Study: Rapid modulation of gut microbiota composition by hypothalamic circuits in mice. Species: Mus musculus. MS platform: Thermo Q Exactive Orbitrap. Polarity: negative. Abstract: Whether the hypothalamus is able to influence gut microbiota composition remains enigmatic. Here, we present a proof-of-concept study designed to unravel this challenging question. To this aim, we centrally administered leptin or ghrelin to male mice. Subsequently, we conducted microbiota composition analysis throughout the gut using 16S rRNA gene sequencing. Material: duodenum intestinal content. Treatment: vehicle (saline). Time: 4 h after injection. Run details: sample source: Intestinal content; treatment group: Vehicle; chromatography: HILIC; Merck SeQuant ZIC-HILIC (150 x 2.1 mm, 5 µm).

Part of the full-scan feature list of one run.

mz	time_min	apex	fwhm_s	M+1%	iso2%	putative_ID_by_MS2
564.3313	8.94	5.0e6	10	31	-	LPC 18:2, C26H50NO7P [M+HCOO]-
357.0893	8.94	3.0e6	19	10	3
267.1114	8.94	2.2e6	13	-	-
558.3339	9.00	1.0e7	10	27	29
82.9723	9.00	9.9e6	10	-	-
568.3624	9.00	5.6e6	10	26	-	LPC 18:0, C26H54NO7P [M+HCOO]-
70.9461	9.00	1.5e6	13	-	-
556.3184	9.00	1.4e6	13	28	-
72.9432	9.00	1.1e6	16	-	-
265.1192	9.05	1.5e6	13	-	-
530.3017	9.11	3.0e7	13	26	31
540.3299	9.11	1.4e7	10	27	-	LPC 16:0, C24H50NO7P [M+HCOO]-
528.2856	9.11	1.1e6	13	-	-
91.0044	9.16	1.2e8	26	-	-
296.6172	9.16	6.0e7	13	30	-
594.2416	9.16	1.9e7	13	29	8
245.0435	9.16	4.3e6	16	8	29
297.6151	9.16	3.9e6	13	30	-
148.0450	9.16	2.4e6	13	-	-
184.0213	9.16	1.4e6	13	-	-
316.1879	9.16	1.3e6	19	16	-
514.2835	9.16	9.8e5	13	35	-
82.9724	9.22	2.3e7	16	-	-
217.0488	9.22	2.8e6	13	-	-
263.0213	9.22	1.6e6	13	-	-
259.1298	9.27	1.5e6	13	11	-
146.0834	9.27	1.4e6	16	-	-
215.0336	9.32	1.1e8	13	7	32
225.0621	9.32	4.3e6	13	6	-
72.9433	9.32	4.1e6	16	-	-
179.0571	9.32	2.8e6	13	-	-
140.9771	9.43	6.1e6	19	-	-
72.9432	9.43	5.3e6	23	-	-
89.9703	9.43	3.2e6	23	-	-
70.9462	9.48	8.3e6	26	-	-
142.9741	9.48	6.2e6	22	-	-
195.9769	9.48	5.4e6	22	-	-
87.9732	9.48	4.5e6	26	-	-
193.9798	9.48	4.1e6	22	-	-
197.9739	9.48	2.5e6	22	-	-
144.9711	9.48	1.9e6	22	-	-
125.9476	9.48	1.6e6	19	-	-
123.9506	9.48	1.6e6	22	-	-
221.0936	9.48	1.3e6	13	12	-
248.9794	9.48	1.1e6	22	-	-
289.0694	9.54	4.6e6	13	-	-
199.0385	9.54	4.2e6	13	-	-
61.9883	9.54	2.5e6	29	-	-
291.0664	9.54	1.5e6	10	-	-
80.9753	9.59	1.2e8	51	1	40
152.0495	9.59	6.1e6	13	-	-
208.9352	9.59	4.7e6	13	-	-
210.9322	9.59	1.6e6	13	-	-
293.1141	9.59	1.4e6	13	-	-
207.9947	9.59	1.3e6	10	-	-
237.0376	9.59	1.0e6	10	-	-
160.8432	9.64	3.4e7	13	2	92
226.9969	9.64	1.3e7	22	6	-
117.0207	9.64	7.3e6	80	5	-
218.9658	9.64	5.2e6	48	4	34
61.9883	9.64	4.4e6	16	-	-
173.0100	9.64	3.4e6	32	6	-
128.0366	9.64	3.1e6	42	-	-
245.1143	9.64	2.7e6	19	9	-
115.0050	9.64	2.3e6	57	-	-
158.8478	9.64	2.1e6	19	-	-
316.1515	9.64	2.0e6	13	17	-
401.2043	9.64	1.4e6	13	17	-
281.0908	9.64	1.0e6	13	-	-
116.0730	9.64	1.0e6	13	-	-
445.2302	9.64	9.8e5	13	20	-
91.0044	9.70	1.5e8	32	-	-
133.0155	9.70	5.8e7	54	4	1	C4H5O5-
164.8371	9.70	1.0e7	19	2	11
379.1755	9.70	2.7e6	13	21	33
343.1989	9.70	2.4e6	13	-	-
231.1353	9.70	1.5e6	16	13	-
305.0181	9.70	1.4e6	13	-	-
126.9372	9.70	9.8e5	70	-	-
217.1198	9.75	6.2e6	16	9	-
258.1456	9.75	2.3e6	13	10	-
244.1302	9.75	2.2e6	13	-	-	C10H18N3O4-
253.0961	9.75	1.5e6	16	-	-
150.0241	9.75	1.1e6	13	-	-
219.0813	9.75	1.0e6	19	9	-
197.8087	9.80	9.2e6	29	-	-
195.8116	9.80	6.9e6	29	-	-
255.8222	9.80	4.0e6	13	-	-
257.8192	9.80	3.9e6	13	-	-
251.1037	9.80	2.0e6	10	-	-
278.1146	9.80	1.5e6	13	-	-
259.8159	9.80	1.2e6	16	-	-
124.0086	9.86	4.1e6	13	-	-
259.1297	9.86	2.7e6	13	14	-
187.1096	9.86	2.7e6	13	10	-
215.0336	9.91	6.7e7	16	7	32
225.0622	9.91	2.3e7	13	8	2
180.0676	9.91	1.6e7	13	-	-
179.0571	9.91	1.5e7	13	6	-
254.9817	9.91	9.4e6	19	-	-
61.9883	9.91	4.5e6	35	-	-
242.0520	9.91	3.0e6	13	6	-
161.0467	9.91	1.5e6	13	7	-
322.1410	9.91	1.5e6	13	-	-	C15H20N3O5-
288.1564	9.91	1.5e6	16	17	-
119.0363	9.91	1.3e6	13	-	-
190.0947	9.91	1.2e6	10	-	-
332.1829	9.91	1.0e6	16	16	-
162.0783	10.02	1.6e7	9	7	-
152.0495	10.02	9.2e6	13	-	-
154.0466	10.02	2.9e6	9	-	-
91.0044	10.07	1.6e8	29	-	-
197.8087	10.07	1.1e7	13	-	-
195.8116	10.07	8.5e6	13	-	-
199.8057	10.07	5.1e6	13	-	-
201.8027	10.07	1.0e6	13	-	-
174.0417	10.12	2.9e6	13	6	-
91.0016	10.12	1.0e6	45	-	-
164.8371	10.17	3.3e6	13	-	-
135.0311	10.17	2.8e6	57	-	-
134.0189	10.17	1.9e6	19	-	-
160.8432	10.23	1.1e7	22	2	95
231.9320	10.23	1.1e7	28	-	-
187.9426	10.23	1.2e6	25	-	-
232.9314	10.23	1.1e6	28	22	-
82.9724	10.28	8.5e6	16	-	-
182.9975	10.28	3.8e6	16	-	-
101.0254	10.28	3.4e6	10	-	-
61.9884	10.28	3.2e6	29	-	-
254.9817	10.33	1.3e7	19	5	4
175.0257	10.33	6.8e6	29	-	-	C6H7O6-
128.0367	10.33	5.6e6	44	6	-
111.0213	10.33	4.5e6	16	5	-
257.8192	10.33	2.7e6	13	-	-
255.8222	10.33	2.7e6	13	-	-
399.2754	10.33	2.6e6	19	21	-
130.0885	10.33	2.6e6	41	6	-
152.9970	10.33	2.3e6	13	-	-
148.0449	10.33	1.8e6	79	-	-
209.0672	10.33	1.7e6	16	7	-
245.1143	10.33	1.1e6	13	-	-
91.0043	10.39	1.9e8	19	-	-
185.0229	10.39	5.8e6	13	-	-
112.9870	10.39	4.9e6	61	-	-
154.9998	10.39	1.6e6	25	7	-
164.0726	10.39	1.5e6	79	-	-
217.1198	10.39	1.4e6	13	8	-
195.0517	10.39	1.2e6	25	8	-
151.0272	10.39	1.1e6	44	7	-
173.0940	10.44	2.2e6	13	6	-
366.0801	10.49	5.3e6	13	-	-
309.0584	10.49	1.0e6	13	-	-
207.9947	10.55	1.9e6	13	13	-
118.9320	10.60	3.6e6	22	-	-
120.9290	10.60	1.2e6	19	-	-
92.0076	10.65	4.6e6	32	-	-
128.9554	10.65	1.2e6	13	-	-
128.9609	10.71	2.0e8	22	2	8
296.8824	10.71	1.9e7	19	4	19
212.9216	10.71	1.5e7	19	3	13
380.8438	10.71	8.5e6	19	5	27
464.8049	10.71	3.3e6	19	9	37
632.7291	10.71	9.9e5	19	14	53
548.7650	10.76	2.1e6	19	8	44
128.9561	10.76	1.4e6	16	-	-
91.0044	10.81	2.0e8	13	-	-
91.0016	10.86	1.5e6	54	-	-
207.9693	10.92	7.3e6	13	-	-
124.0087	10.97	3.4e8	13	2	5
91.0044	10.97	2.0e8	22	-	-
89.0251	10.97	5.5e6	25	-	-
125.0080	10.97	2.7e6	13	-	-
125.0057	10.97	1.2e6	13	-	-
93.0087	11.02	2.1e6	13	3	-
130.0522	11.07	1.0e6	16	-	-
133.0155	11.13	5.2e7	22	4	1	C4H5O5-
89.0251	11.13	6.6e6	51	-	-
135.0312	11.13	6.0e6	13	4	-
61.9883	11.13	4.6e6	9	-	-
231.9320	11.13	3.9e6	13	-	-
304.1514	11.13	3.8e6	13	-	-
173.0100	11.13	2.0e6	16	7	-
274.1406	11.13	1.8e6	13	-	-
331.1624	11.13	1.5e6	13	-	-
115.0050	11.13	1.3e6	22	5	-
160.0626	11.13	1.3e6	10	-	-
154.9997	11.13	1.2e6	16	-	-
345.1782	11.13	1.1e6	13	-	-
91.0044	11.18	1.9e8	19	-	-
118.0523	11.18	7.4e7	13	-	-
123.0628	11.18	1.2e7	13	-	-
80.9753	11.18	2.8e6	35	-	-
320.0923	11.18	1.0e6	13	-	-
196.0292	11.18	1.0e6	9	-	-
130.0634	11.28	1.6e8	13	5	-
261.1315	11.28	2.1e7	13	-	-
176.0686	11.28	4.1e6	13	-	-
131.0605	11.28	1.9e6	13	-	-
387.1145	11.28	9.9e5	13	14	-	C13H23O13-
88.0410	11.34	2.3e7	16	5	-
245.0434	11.34	2.1e7	13	-	-
198.0503	11.34	1.2e6	19	4	-
91.0044	11.39	2.0e8	22	-	-
110.9865	11.39	1.3e7	9	-	-
80.9752	11.39	2.2e6	22	-	-
159.0786	11.39	2.1e6	13	-	-
78.9593	11.39	2.0e6	9	-	-
156.9917	11.39	1.0e6	9	-	-
178.9736	11.44	1.5e6	13	-	-
384.9356	11.50	2.2e7	22	7	2
520.9096	11.50	8.1e6	19	10	4
588.8979	11.50	5.4e6	19	12	5
656.8863	11.50	3.1e6	19	8	4
724.8743	11.50	1.9e6	19	16	-
112.9911	11.50	1.8e6	26	-	-
112.9826	11.50	1.6e6	13	-	-
792.8628	11.50	1.1e6	19	10	-
112.9870	11.55	2.5e8	29	2	1
248.9607	11.55	6.3e7	22	4	1
180.9741	11.55	5.9e7	26	3	1
316.9483	11.55	3.8e7	22	5	2
146.0471	11.55	2.2e7	13	6	-
452.9227	11.55	1.3e7	22	7	2
236.0156	11.55	9.7e6	13	-	-
214.0340	11.55	9.4e6	13	-	-
304.0027	11.55	5.7e6	13	-	-
371.9903	11.55	3.4e6	13	-	-
439.9776	11.55	2.1e6	13	-	-
306.0767	11.60	1.1e7	10	10	4
328.0587	11.60	7.8e6	10	-	-
396.0463	11.60	4.7e6	10	-	-
464.0335	11.60	1.8e6	10	-	-
486.0152	11.60	1.0e6	10	-	-
346.0561	11.66	1.6e6	16	11	-
225.0621	11.71	3.1e6	13	-	-
112.9831	11.76	1.1e6	29	-	-
213.0499	11.82	3.9e6	10	-	-
323.0287	11.82	1.7e6	16	10	-
281.0366	11.82	1.6e6	10	-	-
145.0631	11.87	1.1e7	13	4	-
91.0045	11.92	1.8e8	13	-	-
199.0344	11.98	1.1e6	13	-	-
104.0364	12.03	1.0e7	16	3	-
172.0238	12.03	1.8e6	13	-	-
189.0889	12.03	1.4e6	10	-	-
91.0016	12.03	1.3e6	32	-	-
108.0436	12.03	1.2e6	13	-	-
133.0155	12.08	1.4e7	13	5	1
132.0315	12.08	1.4e7	13	4	-
171.0075	12.08	9.7e6	13	4	6
92.0077	12.08	4.7e6	35	-	-
137.0419	12.08	2.3e6	10	-	-
93.0086	12.14	2.1e6	89	-	-
80.9753	12.14	1.2e6	19	-	-
89.0251	12.19	6.2e6	26	4	-
61.9883	12.24	3.0e6	22	-	-
219.0992	12.24	2.5e6	13	-	-
128.0367	12.30	4.2e6	29	-	-
146.9672	12.40	1.2e6	29	-	-
61.9883	12.46	3.6e6	23	-	-
80.9753	12.46	1.8e6	32	-	-
175.0734	12.51	2.9e6	16	6	-
174.0893	12.56	1.1e7	10	7	-
237.0843	12.56	1.2e6	10	-	-
131.0838	12.62	2.4e6	10	-	-
91.0044	12.67	2.2e8	48	2	1
128.0366	12.67	2.6e6	16	-	-
214.0494	12.73	7.4e7	13	5	1
232.0942	12.84	1.2e6	13	-	-
133.0155	12.89	1.9e7	52	4	1
195.0518	12.89	2.4e6	38	6	-	C6H11O7-
231.9320	12.89	1.8e6	58	-	-
80.9753	12.89	1.4e6	13	-	-
273.0379	12.94	1.1e6	10	-	-	C7H14O9P-
205.0836	13.00	3.2e6	13	-	-
93.0088	13.00	1.8e6	19	-	-
216.0994	13.00	1.1e6	13	-	-
61.9883	13.21	4.5e6	29	-	-
89.0251	13.32	6.0e6	51	-	-
91.0013	13.32	1.5e6	38	-	-
267.1461	13.32	1.4e6	13	-	-
118.0523	13.42	1.5e6	109	-	-
302.1014	13.48	8.1e7	13	10	2
242.0802	13.48	8.8e6	13	7	1	C7H17NO6P-
559.2044	13.48	4.8e6	13	20	5
386.0334	13.53	3.0e6	16	10	9
91.0044	13.69	2.1e8	25	2	-
606.0741	13.69	1.7e6	13	22	5
61.9883	13.74	4.2e6	16	-	-
540.0530	13.74	1.8e6	16	17	4
195.0518	13.80	1.3e6	35	-	-	C6H11O7-
218.0788	13.80	1.1e6	13	-	-
231.9320	13.85	1.4e6	55	-	-
191.0682	13.96	2.8e6	13	-	-
232.0942	13.96	1.2e6	13	9	-
93.0088	14.06	1.8e6	29	-	-
128.0366	14.17	5.5e6	13	6	-
80.9753	14.22	2.0e6	86	-	-
61.9883	14.28	5.1e6	39	-	-
146.9672	14.33	1.9e6	39	-	-
112.9386	14.33	1.6e6	13	-	-
228.0649	14.60	3.4e7	16	6	1
89.0251	14.60	6.0e6	16	-	-
168.0442	14.60	5.5e6	16	-	-
411.1304	14.60	1.3e6	16	10	-
91.0044	14.70	2.0e8	13	2	-
93.0088	14.86	1.9e6	16	-	-
61.9883	14.92	4.9e6	29	-	-
91.0044	14.97	2.0e8	23	-	-
231.9320	15.02	1.3e6	32	-	-
194.9282	15.08	8.4e6	13	-	-
96.9610	15.08	8.4e6	13	-	-
112.0530	15.24	6.1e6	141	5	-
91.0011	15.24	1.6e6	13	-	-
158.9797	15.35	2.1e6	61	3	16
128.0366	15.45	3.2e6	74	-	-
80.9753	15.45	1.4e6	96	-	-
160.8431	15.72	1.2e6	55	4	105
187.8618	15.72	1.0e6	55	-	-
91.0044	15.78	2.0e8	19	0	-
146.9672	15.78	3.9e6	51	-	-
92.0077	15.83	4.8e6	58	-	-
91.0044	15.99	2.1e8	19	-	-
61.9883	16.04	6.0e6	83	-	-
154.0634	16.15	2.0e7	13	6	-
163.0746	16.15	6.1e6	13	-	-
217.0583	16.15	2.4e6	16	7	-
133.0155	16.15	2.4e6	70	4	-
91.0044	16.36	2.0e8	13	-	-
91.0044	16.52	2.0e8	22	-	-
173.1054	16.52	8.4e6	13	6	-
89.0251	16.63	6.0e6	96	-	-
128.0368	16.68	1.7e6	13	-	-
61.9883	16.74	5.6e6	19	-	-
130.0886	16.79	1.2e6	13	-	-
91.0044	16.90	2.1e8	22	-	-
89.0252	16.90	6.0e6	67	-	-
128.0366	17.11	3.0e6	13	-	-
80.9753	17.11	1.2e6	106	-	-
112.0531	17.16	3.0e6	32	-	-
128.0367	17.27	2.0e6	32	-	-
61.9883	17.38	5.7e6	32	-	-
112.0531	17.38	3.1e6	64	-	-
160.8432	17.96	2.8e6	64	-	-
91.0045	18.07	2.2e8	58	0	1
92.0077	18.07	5.1e6	83	-	-
80.9753	18.07	1.3e6	58	-	-
61.9883	18.29	5.9e6	90	-	-
91.0044	18.34	2.2e8	13	2	-
128.0367	18.39	3.8e6	45	-	-
160.8431	18.55	2.4e6	16	-	-
91.0031	18.61	3.4e6	26	-	-
91.0044	18.87	2.3e8	51	2	1
89.0251	19.03	5.8e6	54	-	-
61.9883	19.09	5.7e6	10	-	-
91.0044	19.41	2.3e8	32	-	-
160.8431	19.51	4.6e6	83	-	-
91.0018	19.51	1.6e6	83	-	-
214.8806	19.57	2.8e6	90	-	-
91.0044	19.62	2.2e8	19	-	-
112.0529	19.67	1.8e6	16	-	-
92.0077	19.94	5.6e6	86	-	-
61.9883	20.05	5.7e6	16	-	-
91.0044	20.15	2.2e8	19	-	-
160.8432	20.26	5.6e6	64	-	-
112.0530	20.26	1.9e6	35	-	-
91.0044	20.37	2.2e8	19	0	1
128.0366	20.37	3.1e6	51	-	-
174.9570	20.53	3.1e6	38	4	1
112.0530	20.69	1.9e6	19	-	-
91.0044	20.90	2.3e8	48	2	-
61.9883	20.90	5.3e6	13	-	-
91.0044	21.27	2.3e8	16	2	-
61.9883	21.54	5.5e6	132	-	-
91.0044	21.70	2.2e8	16	-	-
91.0044	21.81	2.3e8	32	2	-
89.0251	21.97	5.6e6	97	-	-
91.0044	22.13	2.3e8	45	-	-
93.0086	22.13	2.4e6	170	-	-
164.8371	22.30	1.6e6	202	-	-
91.0073	22.30	1.6e6	52	-	-
112.0530	22.40	1.7e6	74	-	-
160.8432	22.67	5.9e6	100	-	-
91.0014	22.89	1.7e6	35	-	-
89.0251	23.05	5.3e6	61	-	-
91.0044	23.31	2.3e8	32	2	-
128.0366	23.31	3.7e6	42	-	-
160.8432	23.42	5.1e6	67	-	-
91.0044	23.63	2.3e8	26	2	-
91.0015	23.85	1.6e6	32	-	-
91.0044	24.06	2.1e8	13	2	-
91.0044	24.22	2.2e8	35	-	-
243.8994	24.22	1.5e6	253	-	-
164.8371	24.27	1.9e6	135	-	-
93.0086	24.33	2.2e6	86	-	-
61.9883	24.54	5.7e6	16	-	-
89.0251	24.70	5.1e6	237	-	-
61.9883	24.86	5.7e6	26	-	-
91.0044	25.08	2.1e8	13	-	-
61.9883	25.18	5.7e6	26	-	-
